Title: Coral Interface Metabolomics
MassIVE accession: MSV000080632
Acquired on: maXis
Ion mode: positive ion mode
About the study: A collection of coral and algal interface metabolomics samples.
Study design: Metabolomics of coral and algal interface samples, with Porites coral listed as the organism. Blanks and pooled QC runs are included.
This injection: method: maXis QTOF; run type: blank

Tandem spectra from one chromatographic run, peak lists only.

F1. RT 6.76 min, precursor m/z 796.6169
mz,intensity
796.6138,13
793.4571,7
779.4867,7
758.8679,6
741.4563,6
733.0738,8
719.2267,6
698.9690,11
670.4755,11
653.0430,7
649.0715,7
643.1242,10
613.5770,6
612.6024,9
594.0533,9
574.7117,7
562.0344,6
558.9283,7
550.9814,7
537.5280,7
515.6782,7
492.0392,8
481.6877,11
472.6945,7
406.8891,7
387.7986,12
337.0970,9
265.8359,10
256.8124,8
212.8464,7
205.0648,11
194.0487,10
190.1636,7
190.0896,10
185.0717,7
184.0671,100

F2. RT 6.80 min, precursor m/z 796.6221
mz,intensity
796.6310,7
794.6170,7
765.0524,7
759.3831,10
746.0539,8
642.0210,10
628.9369,9
580.5407,9
570.6399,9
564.5966,9
546.6135,10
529.8132,8
526.6379,7
476.6966,12
463.7648,11
463.0801,8
459.7153,11
448.6539,11
443.9545,7
426.7668,7
426.6682,9
402.2550,12
399.1591,7
363.9377,7
323.1415,9
283.2821,7
231.0511,7
215.0302,11
185.1042,8
185.0699,11
184.0659,100
183.0866,7
168.0231,7
141.0843,16
125.0051,7
86.0904,16

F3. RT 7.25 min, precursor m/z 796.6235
mz,intensity
796.6265,11
794.6223,7
794.5831,5
778.4049,5
714.6545,6
633.4965,5
557.2190,6
533.0024,4
521.7541,6
510.4011,6
502.3938,6
478.0950,5
434.7086,6
429.8604,5
397.2667,5
390.8621,5
389.1426,6
364.7305,6
363.9223,7
310.7516,5
244.8242,6
236.1433,7
191.7708,6
185.0632,12
184.0657,100
169.0451,6
164.9169,8
158.8941,7
151.9891,7
146.0484,7
140.0613,7
137.9214,6
114.8805,6
104.0972,6
97.0206,6
84.0074,8

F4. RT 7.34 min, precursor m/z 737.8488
mz,intensity
563.4869,14
468.8088,14
429.1271,16
417.8296,26
416.8660,14
413.8299,14
394.6876,14
371.7726,17
369.7822,26
367.7799,24
366.8229,23
365.9297,16
365.7900,28
365.1027,18
364.8222,100
362.8257,47
361.8656,30
359.8648,25
357.8630,40
314.7689,18
312.9984,16
312.7790,19
311.8172,14
310.9233,20
309.8215,23
308.8621,20
306.8669,23
258.8138,16
254.8179,21
253.8564,17
198.8524,15
196.9563,14
130.0632,16
124.0932,19
99.0284,13
97.9451,17

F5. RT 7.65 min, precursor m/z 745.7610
mz,intensity
566.2652,10
483.6965,10
478.7333,9
475.7844,9
430.6947,17
428.7021,12
427.7402,17
425.7393,10
424.7799,13
423.7549,10
419.1910,9
390.7915,11
376.7199,15
374.7877,11
374.7324,37
373.8389,13
373.7685,9
372.7334,18
371.8357,16
371.7755,11
370.7384,18
369.7738,20
368.8119,10
365.7834,10
316.7742,10
314.7777,19
289.9999,10
256.8093,10
216.0926,8
185.0690,9
184.1048,12
184.0648,100
179.0951,8
165.1544,10
164.9272,9
98.9710,11

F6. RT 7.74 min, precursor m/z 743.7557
mz,intensity
633.8252,11
573.4767,11
530.7822,12
480.7707,12
478.7434,24
477.7748,14
475.7697,11
428.6893,12
425.7417,50
423.7364,23
422.8077,11
422.7753,21
420.7777,19
374.9867,12
374.7307,24
372.7365,30
371.7747,14
370.8025,12
370.7340,25
369.7759,54
367.8189,14
367.7791,60
366.8217,27
364.8193,12
362.8180,26
314.7770,24
312.7753,16
311.8170,16
256.8104,17
251.0243,11
185.9892,11
184.0635,100
125.0159,14
124.9883,15
89.0445,13
79.8840,13

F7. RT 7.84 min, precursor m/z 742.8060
mz,intensity
473.7855,16
472.8253,12
427.9664,12
427.7360,21
423.7983,14
423.7314,27
422.7764,17
420.7757,23
419.8340,13
418.7893,12
417.8225,15
387.0902,12
385.9373,12
374.7392,14
372.7341,44
371.7776,16
370.8894,15
370.7403,29
369.7740,23
367.7823,50
366.8200,38
365.7836,28
364.8228,33
362.8212,17
318.7700,35
314.7750,16
311.8214,21
298.1676,12
261.8833,12
256.8159,17
254.8186,13
198.8691,12
197.0706,12
185.0716,20
184.0643,100
146.0435,13

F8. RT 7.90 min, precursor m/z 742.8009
mz,intensity
686.4437,16
526.7814,16
478.7240,13
475.7710,15
472.8024,13
427.7323,16
425.7397,32
423.7475,16
422.7847,24
420.8006,22
419.8200,13
418.7796,26
390.7441,13
374.7304,29
372.7371,52
371.7744,17
370.7358,18
369.7754,78
367.7811,38
366.8192,16
365.7879,52
365.1140,13
364.8152,20
363.8312,18
359.8607,13
346.1613,16
318.7693,30
314.7810,32
313.8204,15
312.7707,17
311.8165,13
258.8094,15
256.8195,23
211.0375,13
200.8543,14
184.0648,100

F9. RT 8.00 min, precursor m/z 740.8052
mz,intensity
569.1249,14
529.7711,15
512.6799,19
475.7848,18
473.7975,31
472.7845,12
471.8816,15
445.3202,13
424.7725,15
422.7827,26
420.7898,14
417.8289,22
400.2235,13
373.8485,12
372.7382,18
370.7404,44
369.7754,43
367.7823,50
366.8255,19
365.7802,29
364.8169,100
363.9180,12
362.8231,22
314.9423,12
312.7826,22
311.8323,15
309.8546,12
309.8123,12
307.8074,13
288.0021,12
257.0669,13
256.8211,21
254.8123,13
184.0638,15
183.0593,12
133.0800,12

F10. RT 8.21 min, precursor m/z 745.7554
mz,intensity
686.4432,8
618.5104,9
588.1420,8
573.5109,9
556.8807,10
480.7569,8
434.3228,10
430.7590,10
430.6869,18
429.7344,13
428.6985,14
427.7306,20
425.7385,13
422.7902,13
420.7821,21
402.8129,9
374.7303,17
373.7757,9
372.7379,27
371.7627,21
370.7355,13
369.7737,26
367.8347,11
367.7837,30
316.7711,13
313.8195,8
272.1445,11
258.8085,14
256.8153,16
254.8167,15
213.1102,8
185.0697,14
184.0654,100
147.1193,8
125.0005,9
86.0847,10

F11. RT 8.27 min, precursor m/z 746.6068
mz,intensity
746.6144,9
573.4897,16
533.7471,8
481.6873,10
480.7353,8
478.7442,7
464.3680,7
448.7502,8
430.6877,9
428.6915,9
427.7322,12
425.7412,13
424.7699,11
423.7534,7
422.7707,12
376.7213,8
374.7317,33
372.7392,31
371.7732,12
370.7349,23
369.7812,21
367.7788,17
365.7804,10
364.8154,7
345.9635,7
341.7921,7
335.8059,7
316.7793,11
314.7661,7
198.8600,8
185.0683,11
184.0658,100
111.1082,7
86.0829,7
81.0560,8
80.0994,8

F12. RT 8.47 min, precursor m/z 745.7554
mz,intensity
687.5439,5
573.4852,10
480.7402,6
430.6969,5
429.7357,6
427.7373,6
425.7381,8
423.7501,7
419.8102,6
385.2548,5
374.7321,8
372.7365,12
371.7741,10
370.7374,5
369.7733,20
368.8885,5
367.7799,16
365.7818,5
364.8182,9
335.7993,5
324.7232,6
318.7662,6
316.7757,7
314.7668,17
280.8451,6
269.0156,6
254.8172,9
203.0459,5
186.0696,5
185.0735,10
184.0654,100
183.9863,8
149.1254,6
122.0093,6
101.9462,6
80.9327,6

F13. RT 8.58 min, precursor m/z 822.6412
mz,intensity
819.6047,17
818.5958,11
761.5576,12
761.5429,13
760.5241,36
759.5302,11
707.2084,14
666.5033,14
646.5526,11
638.7617,12
585.6534,11
531.3659,12
529.6306,12
515.1463,15
513.8116,13
473.8324,12
453.8483,14
450.8549,11
381.2115,14
374.7264,12
351.2251,16
350.9122,19
343.9056,15
325.1281,14
310.9377,14
297.7975,12
291.8243,11
253.1273,12
184.0643,100
168.0284,12
161.0719,15
146.9691,15
124.9890,14
122.0334,11
86.0830,16
85.0880,16

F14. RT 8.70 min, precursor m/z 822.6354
mz,intensity
822.6357,19
820.6115,19
819.6438,11
819.5860,10
687.4580,14
680.6368,14
646.5350,12
642.5984,16
640.3278,11
614.5370,12
586.5656,11
585.1414,13
551.3533,10
527.8688,12
505.8739,11
495.2223,10
490.3813,12
445.1226,11
430.7500,10
412.6868,12
366.1280,12
365.0865,12
350.9258,11
344.7749,11
344.1329,11
342.3025,14
328.7717,14
327.1194,12
256.8140,14
237.9761,11
186.0732,14
184.0653,100
157.1095,12
146.9744,18
86.0809,18
80.0049,11

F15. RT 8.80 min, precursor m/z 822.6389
mz,intensity
822.6334,24
819.6033,12
818.5977,20
764.5285,11
760.5558,13
737.8922,10
736.4457,13
638.5438,12
592.9433,10
591.6322,10
552.6055,11
548.9805,10
542.3912,16
507.8705,14
492.1398,11
473.3508,14
443.9326,10
436.6747,10
378.7110,16
372.7231,12
349.1334,15
343.9231,12
341.9682,14
339.1837,14
308.3028,11
234.0245,10
233.0129,15
230.2837,11
218.0810,12
201.9223,12
185.0714,12
185.0281,12
184.0638,100
139.1004,14
130.0109,14
129.0289,15

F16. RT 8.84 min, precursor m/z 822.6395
mz,intensity
822.6467,10
820.6623,8
820.5720,9
807.5079,8
761.5437,10
759.5284,14
651.0544,8
650.5930,10
640.5922,11
636.5409,11
592.5894,8
590.5565,9
588.5775,10
539.1664,8
535.1074,9
534.6225,8
514.6775,8
478.2393,9
409.2471,9
349.7999,8
333.3959,9
332.7248,9
321.3114,9
320.7700,11
319.8840,9
311.1412,11
254.8161,16
210.0831,11
193.1474,9
186.1039,8
185.0963,14
185.0669,12
184.0652,100
176.7962,8
176.0383,10
159.0924,9

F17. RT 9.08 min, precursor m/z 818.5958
mz,intensity
818.6013,10
816.6473,9
760.5165,15
759.5402,12
757.5084,11
710.5083,11
679.1439,10
658.1159,13
637.5239,8
635.5428,9
614.5458,10
613.5564,13
611.5435,10
595.5886,9
590.5684,8
540.4988,11
532.6339,8
491.0727,9
488.6660,14
476.6604,10
430.6819,8
372.7381,8
332.7486,8
309.2212,11
301.7994,10
296.8160,9
286.1963,12
185.0658,8
184.0934,11
184.0654,100
176.9778,9
151.9936,11
124.9870,20
113.1204,9
105.0301,12
86.0864,9

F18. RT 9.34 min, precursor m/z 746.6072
mz,intensity
746.6180,17
577.5085,13
574.5016,11
573.4861,19
480.7461,19
477.7681,18
456.7539,11
430.7888,11
428.6938,15
427.7287,15
425.7353,22
399.1992,13
376.7311,16
374.7364,51
373.8419,15
372.7359,18
371.7751,16
370.7452,11
369.7749,14
360.1441,11
355.1778,13
318.7791,18
311.8042,10
308.2654,14
272.7882,11
254.8295,12
222.8754,11
206.0684,12
197.0374,10
190.9488,14
185.0692,11
184.8772,10
184.0671,100
182.8689,10
181.1123,10
46.9478,10

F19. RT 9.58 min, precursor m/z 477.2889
mz,intensity
475.3036,22
475.2472,26
472.4000,22
469.1779,21
396.0982,24
380.8147,31
372.1669,21
365.7862,28
365.1516,23
363.2926,26
363.0615,22
340.3454,20
329.1543,32
309.0990,54
305.2007,26
278.8856,27
271.0436,23
256.2544,100
254.0350,28
253.0378,23
243.0758,24
242.8506,38
241.1209,29
238.1052,26
228.2399,19
228.2159,33
196.8611,23
195.9334,25
184.8815,35
179.1214,26
168.0332,20
162.0418,28
140.1552,23
139.0160,27
91.0388,28
88.0680,46

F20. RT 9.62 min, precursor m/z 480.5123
mz,intensity
480.5117,100
474.3985,3
455.2587,3
442.2342,4
441.2189,3
410.0627,3
398.4322,3
387.1879,3
368.3878,3
365.1555,3
363.0049,3
340.3786,3
337.1016,6
311.1474,3
303.1276,3
299.3255,3
298.3011,4
284.2898,4
282.3156,3
271.0503,4
257.2639,7
256.2611,19
256.0450,3
254.2730,3
243.2433,3
242.2800,3
229.2292,3
228.2241,10
224.8380,3
196.8780,3
169.0372,4
164.9218,3
162.0976,3
121.0578,3
116.0961,4
80.9361,3

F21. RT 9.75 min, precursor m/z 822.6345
mz,intensity
822.6265,18
820.5790,9
819.6133,10
817.2341,11
760.9772,12
760.5251,9
760.3303,11
759.5959,9
675.9941,10
651.5196,10
651.3065,10
636.5368,11
594.5763,11
527.0115,11
514.2885,10
509.9114,13
487.0819,9
435.9194,9
434.6959,10
430.7137,14
373.0076,13
360.7511,15
343.2159,11
328.7616,11
310.1174,10
264.7963,11
198.8495,10
197.0119,9
195.0524,9
188.9428,11
185.0787,12
184.0653,100
177.1501,11
124.9917,12
113.0551,16
88.0699,14

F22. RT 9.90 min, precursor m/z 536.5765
mz,intensity
536.5778,100
520.5861,8
496.5348,8
495.2732,7
481.2567,7
478.6611,8
475.0667,9
406.3126,8
406.1283,7
361.1636,7
358.7574,7
349.4244,6
312.3276,7
299.3109,9
298.2473,9
298.0688,9
287.3051,6
286.2985,6
285.3306,8
284.8103,8
284.2864,14
283.2859,6
282.2737,23
281.3185,8
281.2901,8
269.1006,6
265.1724,6
258.8174,7
256.1220,9
216.9120,7
189.0170,7
184.8808,6
180.0998,7
165.9169,7
123.0723,11
106.9546,8

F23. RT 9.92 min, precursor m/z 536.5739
mz,intensity
536.5726,100
389.8128,4
363.1674,4
357.1351,4
344.9856,6
342.0712,4
341.3510,4
339.1105,6
338.7738,4
337.1001,5
299.2977,7
287.2738,4
286.2975,4
284.2888,8
283.2782,14
282.3260,6
282.2778,8
281.2880,5
280.9876,4
271.0140,4
256.8120,5
256.2579,4
243.1036,4
232.9856,4
224.1617,4
220.0937,6
214.1590,6
208.8826,5
196.8555,5
168.9699,5
166.0956,7
153.0495,7
138.8918,5
136.0712,5
130.9920,4
123.9269,5

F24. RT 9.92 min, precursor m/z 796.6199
mz,intensity
796.6174,13
793.5197,13
740.6434,15
677.4413,14
671.5661,12
651.5900,13
643.6981,12
610.5760,13
531.6210,13
522.9299,13
488.5259,12
483.3637,12
455.2075,12
448.6824,13
444.6827,13
430.6885,12
428.8094,14
399.2894,12
393.2546,16
389.2478,17
374.8062,14
365.7975,12
335.2631,13
312.7834,12
274.1517,11
256.8169,15
228.0988,11
207.1193,13
197.0787,13
196.8667,13
194.9967,12
186.0680,12
184.0662,100
154.0694,13
130.1469,17
81.0595,18

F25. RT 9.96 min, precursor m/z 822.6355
mz,intensity
819.6074,12
780.4340,12
768.5619,12
759.5450,12
698.8988,11
677.7096,17
635.5277,12
568.6785,11
562.5986,11
534.6223,11
533.2305,13
524.8358,14
494.2628,11
445.8777,14
436.6825,12
428.9406,15
424.7433,11
410.1787,10
406.7436,12
372.1626,11
326.7311,11
314.7691,12
312.0838,14
286.8760,15
272.0882,15
211.0437,11
185.0630,11
184.0647,100
161.0057,10
147.9618,10
140.8950,14
137.0655,11
127.0402,12
123.0255,13
86.0809,11
80.9324,14

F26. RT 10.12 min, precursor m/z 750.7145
mz,intensity
564.9032,13
507.9427,12
490.6522,13
486.6557,12
485.7041,27
484.7376,11
483.6921,18
481.7691,12
480.7436,16
434.6898,19
432.6877,59
430.6950,100
429.7303,27
428.6988,22
427.7418,22
425.7416,18
389.7583,11
378.7231,16
376.7292,23
374.7346,59
372.7359,38
371.8116,10
371.7685,11
370.7393,24
369.7754,15
365.2924,11
288.9714,11
283.1380,10
256.8108,11
247.8788,16
240.8464,11
213.1161,13
198.8645,21
186.0627,13
179.0710,11
86.0036,13

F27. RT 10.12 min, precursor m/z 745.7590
mz,intensity
524.8188,17
486.6570,16
483.6916,17
478.7356,19
477.1173,17
476.7461,16
432.6961,22
430.6931,37
428.6973,71
427.7373,33
425.7454,41
423.7451,26
422.7825,39
421.8199,19
376.7292,20
374.7352,66
372.7363,100
371.7749,26
370.7411,53
369.7773,58
368.8116,18
367.7803,40
366.8133,16
365.7798,17
360.8380,18
316.7708,40
314.7813,26
309.2324,16
258.8111,21
256.8174,26
254.8198,31
219.8699,18
198.8500,20
184.0633,41
99.1015,17
89.0503,16

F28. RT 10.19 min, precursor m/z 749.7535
mz,intensity
666.6207,12
543.1007,13
541.9802,15
538.6993,21
488.6558,23
487.7086,14
486.6572,33
485.7027,26
484.7410,19
482.7281,37
480.7372,29
434.6891,12
432.6925,41
430.6930,100
429.7339,28
428.7001,50
427.7378,32
391.7666,12
376.7275,30
374.7311,33
373.7761,19
372.7342,68
370.7316,31
367.7856,14
353.1497,13
307.1805,12
283.1114,14
276.0184,12
256.8199,16
254.8187,22
211.0819,15
196.8642,14
184.0671,30
117.0794,13
115.9270,13
80.9326,12

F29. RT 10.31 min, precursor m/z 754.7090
mz,intensity
751.4883,18
546.6071,19
544.6135,16
540.7026,19
538.6966,27
522.9721,16
503.0850,16
492.7365,17
492.6527,36
490.6558,77
489.6906,39
488.6557,100
486.6618,63
485.6982,48
436.6833,36
434.6901,49
432.6906,88
430.6933,63
429.7426,17
428.6881,30
384.8841,18
376.7503,22
374.7343,23
372.7388,22
326.9048,16
321.1258,17
312.7771,18
294.7793,20
258.8114,23
256.8205,29
254.8244,26
203.8937,22
202.8646,16
197.0624,17
166.1165,16
80.9326,16

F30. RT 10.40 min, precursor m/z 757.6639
mz,intensity
550.5956,17
548.6018,54
547.1050,15
546.6144,28
541.6619,19
532.4647,15
489.6890,15
488.6537,96
486.6516,19
482.7388,17
436.7286,15
436.6814,30
434.6931,59
432.6918,100
431.8031,16
430.6951,52
428.6957,32
388.7013,21
386.1399,15
378.7226,17
376.7303,20
374.7369,48
372.7354,20
357.8492,16
332.9003,16
314.7697,17
312.7741,15
292.9928,15
281.9848,17
258.8117,21
257.1370,16
256.8136,23
254.8225,23
233.0184,19
221.9231,17
184.0677,18
